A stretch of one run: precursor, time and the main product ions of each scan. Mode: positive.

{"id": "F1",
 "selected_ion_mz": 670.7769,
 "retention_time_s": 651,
 "peaks": [[648.1089,999],[648.4465,970],[648.7796,719],[629.0971,330],[647.4395,324],[647.7734,309],[628.7641,296],[649.1171,230],[629.4294,167],[226.9511,138],[651.6998,92],[629.7620,84],[651.9492,78],[158.9641,71]]}

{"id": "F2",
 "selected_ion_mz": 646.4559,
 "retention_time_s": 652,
 "peaks": [[628.7629,999],[629.0984,777],[337.1048,696],[629.4285,180],[389.2509,85],[317.1703,84],[505.3362,73],[409.2675,66],[447.2940,64],[496.3334,62],[438.2898,50],[467.3101,47],[621.4209,45],[643.4834,43]]}

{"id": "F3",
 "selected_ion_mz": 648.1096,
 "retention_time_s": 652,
 "peaks": [[648.1096,999],[337.1051,104],[628.7618,97],[629.0977,97],[629.4311,61],[629.7643,14],[338.1083,13],[447.2968,6],[467.3080,6]]}

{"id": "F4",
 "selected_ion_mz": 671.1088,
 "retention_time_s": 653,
 "peaks": [[648.1091,999],[648.4456,947],[648.7795,602],[649.1142,320],[647.7731,218],[647.4374,194],[649.4459,102],[628.7642,71],[629.1008,63],[226.9520,40],[651.6972,34],[629.4325,31],[158.9638,30],[265.9598,27]]}

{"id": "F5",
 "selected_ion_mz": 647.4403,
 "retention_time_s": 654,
 "peaks": [[647.4388,999],[337.1055,233],[628.7613,148],[629.0991,145],[629.4301,70],[409.2693,30],[389.2523,29],[380.2443,27],[563.3784,25],[496.3338,23],[621.4174,23],[629.7712,22],[447.2920,22],[371.2407,21]]}

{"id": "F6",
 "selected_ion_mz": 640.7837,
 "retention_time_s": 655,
 "peaks": [[638.4331,999],[638.0942,817],[638.7637,536],[438.2893,274],[639.0994,249],[467.3115,247],[409.2686,229],[447.2928,204],[380.2454,176],[638.9489,163],[409.7703,151],[505.3331,143],[389.2539,130],[496.3239,129]]}

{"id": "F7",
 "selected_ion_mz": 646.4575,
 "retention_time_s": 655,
 "peaks": [[337.1064,999],[628.7628,642],[629.0976,503],[389.2526,361],[505.3354,355],[621.4182,318],[447.2930,313],[438.2917,226],[467.3125,225],[409.2668,224],[563.3806,224],[117.0911,188],[496.3335,182],[629.4315,166]]}

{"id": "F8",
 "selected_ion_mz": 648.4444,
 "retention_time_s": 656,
 "peaks": [[648.4441,999],[337.1049,31],[628.7621,9],[629.0997,7]]}

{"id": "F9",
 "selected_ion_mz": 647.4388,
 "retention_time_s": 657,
 "peaks": [[647.4384,999],[337.1048,201],[447.2948,53],[629.0978,47],[380.2464,44],[628.7621,42],[438.2867,41],[621.4219,41],[505.3337,38],[389.2515,35],[409.2653,34],[467.3091,33],[563.3807,31],[525.3514,31]]}

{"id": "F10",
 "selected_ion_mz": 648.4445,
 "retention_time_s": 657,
 "peaks": [[648.4447,999],[337.1052,19]]}

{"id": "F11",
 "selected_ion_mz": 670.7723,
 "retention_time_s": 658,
 "peaks": [[648.4450,999],[648.1104,856],[648.7786,701],[649.1127,299],[649.4495,97],[647.7729,47],[647.4387,32],[649.7814,23]]}

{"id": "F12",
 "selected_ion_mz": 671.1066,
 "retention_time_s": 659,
 "peaks": [[648.4449,999],[648.1095,931],[648.7791,647],[649.1126,317],[649.4486,115],[647.7747,34],[647.4384,33],[649.7797,29]]}

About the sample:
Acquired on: impact
Study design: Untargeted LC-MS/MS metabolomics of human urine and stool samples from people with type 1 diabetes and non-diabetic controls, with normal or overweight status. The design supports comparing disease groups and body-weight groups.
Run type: blank
Method: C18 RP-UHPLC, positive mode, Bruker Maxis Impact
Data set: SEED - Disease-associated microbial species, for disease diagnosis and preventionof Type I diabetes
